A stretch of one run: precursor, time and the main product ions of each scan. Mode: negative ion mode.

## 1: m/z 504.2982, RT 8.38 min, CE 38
279.2275 100
280.2313 26
227.1953 24
224.0645 14
168.0380 8

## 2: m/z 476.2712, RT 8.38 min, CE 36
253.2135 100
279.2277 99
280.2283 26
196.0348 17
254.2165 17
140.0065 14
224.0637 10
255.2244 8
152.9933 7
168.0352 6

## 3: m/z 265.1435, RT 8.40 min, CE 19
228.9773 100
166.9844 79
216.9884 73
104.9833 73
220.9419 70
226.9726 68
112.0055 65
244.9702 64
178.9832 64
206.9415 62

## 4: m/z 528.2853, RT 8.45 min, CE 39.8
253.2123 100
255.2270 81
254.2149 19
224.0643 15
256.2322 15
168.0397 10
303.2253 5
242.0742 5
152.9899 5

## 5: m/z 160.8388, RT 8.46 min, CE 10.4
160.8396 100
142.9933 6
151.8836 2

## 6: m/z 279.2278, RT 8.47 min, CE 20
279.2269 100
240.9704 16
260.9846 14
116.9892 11
235.1413 11
132.9791 10
152.9911 10
216.9485 9
242.9805 9
234.9400 8

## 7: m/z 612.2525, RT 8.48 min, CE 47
279.2124 100
152.9901 95
350.9768 79
439.0160 79
190.0803 77
113.0500 64
129.1359 61
370.9805 60
264.9598 59
364.9763 59

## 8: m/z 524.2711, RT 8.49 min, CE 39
253.2109 100
224.0643 14
303.2263 13
241.2087 9
140.0083 8
168.0401 6
152.9893 6
196.0291 4

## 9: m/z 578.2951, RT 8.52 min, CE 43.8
303.2259 100
304.2314 30
224.0639 29
259.2372 17
168.0379 15
152.9934 13
242.0806 11
224.0311 10
205.1949 7
168.0161 7

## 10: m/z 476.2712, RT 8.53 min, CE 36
279.2270 100
255.2282 74
253.2132 45
280.2296 20
196.0333 13
140.0077 9
254.2198 7
224.0643 6
152.9918 5
281.2364 4

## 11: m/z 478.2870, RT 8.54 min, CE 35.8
255.2283 100
253.2113 18
256.2322 18
224.0656 8
168.0390 6
254.2136 4

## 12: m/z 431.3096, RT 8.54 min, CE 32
331.2197 100
332.2259 34
333.2325 7
333.2038 6

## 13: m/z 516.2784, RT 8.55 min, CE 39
241.2125 100
242.2127 16
224.0670 7

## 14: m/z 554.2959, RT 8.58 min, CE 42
279.2290 100
280.2330 20
224.0658 8
168.0408 5

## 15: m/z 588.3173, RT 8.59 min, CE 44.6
303.2283 100
224.0664 51
168.0387 34
304.2310 34
304.2051 27
152.9909 23
242.0766 21
152.9806 21
303.1830 21
224.0414 18

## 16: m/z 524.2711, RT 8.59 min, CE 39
253.2118 100
303.2275 38
224.0630 23
152.9935 21
303.1979 18
196.0364 17
168.0384 13
140.0067 13
241.2092 13
196.0061 10

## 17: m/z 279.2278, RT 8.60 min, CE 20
279.2271 100
184.9862 12
252.9864 11
138.9210 9
262.2239 8
187.0429 7
167.9773 7
258.9482 6
260.9869 6
180.9780 5

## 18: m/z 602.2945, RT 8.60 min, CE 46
224.0672 100
152.9933 58
152.9811 46
168.0363 35
327.2322 28
108.9008 26
133.0986 22
137.1337 21
284.2411 20
242.0635 19

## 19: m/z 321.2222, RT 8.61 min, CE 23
209.0895 100
210.0884 30
149.1001 27
131.0017 20
282.9568 20
197.0201 20
200.9525 20
282.9983 19
275.0070 18
304.9519 14

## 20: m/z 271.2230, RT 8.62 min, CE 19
225.2179 100
271.2229 63
226.2166 14
225.1706 8
221.1886 6
227.2195 6
232.9742 5

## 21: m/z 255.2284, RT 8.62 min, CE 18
255.2260 100
219.8451 6
214.9881 5
183.1391 5
140.9885 5
225.0432 5
228.9882 4
204.9827 4
206.9616 4
211.1932 4

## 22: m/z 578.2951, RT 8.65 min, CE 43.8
303.2284 100
224.0667 27
304.2294 24
242.0727 16
152.9858 12
168.0386 11
259.2367 9
205.1954 8
168.0246 6
305.2430 6

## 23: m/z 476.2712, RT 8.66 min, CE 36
255.2281 100
279.2275 24
224.0658 8
280.2308 7
253.2087 5
281.2416 5
140.0102 5
196.0314 4

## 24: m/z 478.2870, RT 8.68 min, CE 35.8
255.2286 100
256.2312 16
224.0644 6

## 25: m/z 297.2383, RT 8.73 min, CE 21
183.0120 100
155.9880 26
278.9793 26
197.0167 24
184.0121 22
297.2410 20
249.2068 18
232.9448 17
252.2342 16
210.1547 16

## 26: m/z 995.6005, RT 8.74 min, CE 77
255.2273 100
279.2241 74
303.2264 53
281.2439 46
196.0320 30
227.1957 25
140.0087 24
305.2418 24
304.2274 16
256.2253 16

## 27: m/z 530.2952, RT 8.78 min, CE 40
255.2292 100
256.2323 18
224.0639 9

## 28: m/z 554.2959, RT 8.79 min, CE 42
279.2276 100
280.2322 21
224.0660 10
281.2408 7
168.0401 4

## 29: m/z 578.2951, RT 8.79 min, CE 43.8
303.2273 100
224.0638 46
304.2321 33
305.2414 25
168.0350 19
152.9903 13
259.2366 12
205.1927 9
242.0722 8
305.1893 7

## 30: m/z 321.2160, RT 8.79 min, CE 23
321.2135 100
209.0889 64
210.0884 14
302.9850 10
197.0203 7
109.9661 6
216.9706 6
209.0406 5
157.0681 5
302.9561 4

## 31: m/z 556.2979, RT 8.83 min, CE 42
279.2282 100
281.2432 98
280.2305 29
282.2474 21
224.0635 14
152.9928 8
168.0389 7
225.0667 6
242.0731 5

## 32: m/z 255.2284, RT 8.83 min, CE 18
255.2254 100
226.9851 6
204.9724 5
170.9789 5
190.9804 3
228.9833 3
154.9893 2
104.9921 1

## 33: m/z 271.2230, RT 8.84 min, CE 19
225.2175 100
271.2230 53
226.2215 23
223.2041 12
251.0249 10
253.2121 6
127.0395 5
247.0197 4
195.1721 4

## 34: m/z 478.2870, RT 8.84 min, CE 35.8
255.2293 100
256.2318 18
224.0653 7

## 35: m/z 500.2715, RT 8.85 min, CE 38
279.2278 100
303.2264 11
168.0403 10
224.0630 9
196.0325 9
140.0096 6

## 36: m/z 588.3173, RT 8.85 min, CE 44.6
305.2437 100
303.2271 93
224.0670 90
152.9939 38
305.2195 35
306.2400 26
255.2289 24
259.2360 23
168.0367 21
304.2338 21

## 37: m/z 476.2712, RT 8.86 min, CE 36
255.2285 100
281.2437 10
224.0654 7
279.2272 4

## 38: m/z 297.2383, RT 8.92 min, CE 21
251.2290 100
252.2384 44
278.9903 42
130.9824 32
182.9986 30
181.9919 30
197.0273 29
155.0060 26
233.1831 23
219.1294 23

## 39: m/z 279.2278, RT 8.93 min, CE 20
279.2236 100
240.9830 21
259.9964 14
233.1528 12
192.9909 11
166.9852 11
263.0478 9
222.9896 9
158.9832 8
242.9817 8

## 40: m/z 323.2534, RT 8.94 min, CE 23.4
183.0084 100
197.0225 51
197.0047 36
184.0204 24
226.9924 17
149.0959 16
198.0284 15
211.0335 14
198.0115 14
114.0539 14

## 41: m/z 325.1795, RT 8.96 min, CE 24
325.1791 100
197.0253 44
183.0071 34
198.0272 9
149.0939 7
184.0123 7
119.0344 5
199.0187 5
198.9966 4
284.9954 4

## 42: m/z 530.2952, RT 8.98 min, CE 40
255.2289 100
256.2314 15
224.0646 7

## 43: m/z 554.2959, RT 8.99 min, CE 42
281.2443 100
279.2283 95
280.2292 20
282.2450 16
224.0638 15
168.0404 8
242.0777 5

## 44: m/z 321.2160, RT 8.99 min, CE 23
321.2147 100
209.0888 45
209.0520 14
197.0231 12
210.0950 10
253.9732 8
191.9685 8
193.0575 6
199.0064 6
178.9858 6

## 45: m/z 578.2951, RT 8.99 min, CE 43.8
305.2427 100
303.2285 65
224.0649 47
306.2491 27
168.0395 25
304.2317 20
242.0777 17
152.9905 9
306.2090 8
303.1763 7

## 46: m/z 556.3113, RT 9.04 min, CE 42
281.2448 100
282.2464 20
279.2294 13
224.0647 10
168.0414 5

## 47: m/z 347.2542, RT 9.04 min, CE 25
285.2437 100
329.0002 69
266.9816 66
130.0429 55
282.9316 54
291.0021 46
173.1114 40
269.1451 38
162.9968 34
259.0020 33

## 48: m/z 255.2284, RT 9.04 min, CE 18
255.2271 100
190.9629 5
140.9935 4
237.2198 3
217.0008 3
190.9918 2
238.9689 2
228.9918 2
216.9526 2
196.9811 1

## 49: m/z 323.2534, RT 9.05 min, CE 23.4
183.0077 100
197.0203 27
119.0298 17
264.9792 16
198.0332 15
183.9839 13
184.0141 11
104.9854 11
170.9739 9
304.9700 9

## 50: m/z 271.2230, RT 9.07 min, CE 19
225.2186 100
225.1901 25
226.2229 20
227.2280 14
234.9830 9
204.9704 8
222.9802 8
226.9641 6
254.9893 6
213.9888 5

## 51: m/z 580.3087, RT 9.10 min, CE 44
305.2428 100
306.2434 23
224.0640 17
168.0396 8
303.2261 6
152.9883 5
304.2282 4

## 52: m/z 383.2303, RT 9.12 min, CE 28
182.9887 100
230.9930 95
347.2546 83
317.9853 70
216.9885 65
326.9892 65
283.9988 65
325.1773 65
355.2159 63
167.0918 62

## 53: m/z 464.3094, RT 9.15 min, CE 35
168.0390 100
239.2315 78
224.0618 45
377.2407 34
152.9934 25
269.2420 21
241.2109 20
420.3535 11
421.3604 11
279.2314 9

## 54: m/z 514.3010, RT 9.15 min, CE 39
168.0397 100
224.0640 65
239.2332 56
466.3221 48
464.3083 30
377.2386 24
467.3279 20
152.9923 11
240.2348 11
465.3145 9

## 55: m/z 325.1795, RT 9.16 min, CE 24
325.1766 100
183.0080 48
184.0108 9
197.0159 6
119.0440 5
261.2221 4
157.0069 4
242.9696 4
286.9996 4
198.0325 3

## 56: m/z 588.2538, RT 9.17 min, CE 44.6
305.2424 100
224.0616 31
115.0476 27
306.2475 22
305.2016 22
152.9911 22
303.2266 17
255.2248 14
168.0419 13
334.2104 11

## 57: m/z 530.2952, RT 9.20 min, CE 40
255.2293 100
256.2326 16
224.0667 6

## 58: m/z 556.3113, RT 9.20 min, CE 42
281.2444 100
282.2466 17
224.0665 9
283.2574 4

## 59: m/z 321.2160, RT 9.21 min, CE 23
321.2163 100
209.0887 43
183.0077 10
197.0167 8
209.0637 7
249.1147 5
252.9808 5
300.9649 4
165.0347 4
170.0052 4

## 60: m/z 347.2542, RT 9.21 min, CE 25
328.9943 100
190.9782 82
310.9496 59
241.9840 58
310.9983 49
143.0556 48
242.9913 46
141.0676 41
261.0138 34
232.2136 27

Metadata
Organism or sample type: Homo sapiens
Instrument: Agilent 6550 QTOF
Preparation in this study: Chloroform-methanol (2:1) extraction split into aqueous and organic fractions, reconstituted in methanol-water with reserpine internal standard; HILIC and RPLC on Agilent 6550 Q-TOF, positive and negative ionization.
Sample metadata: material: follicular fluid; method: RPLC negative mode; fertility status: Control; sample source: Follicular fluid
Project: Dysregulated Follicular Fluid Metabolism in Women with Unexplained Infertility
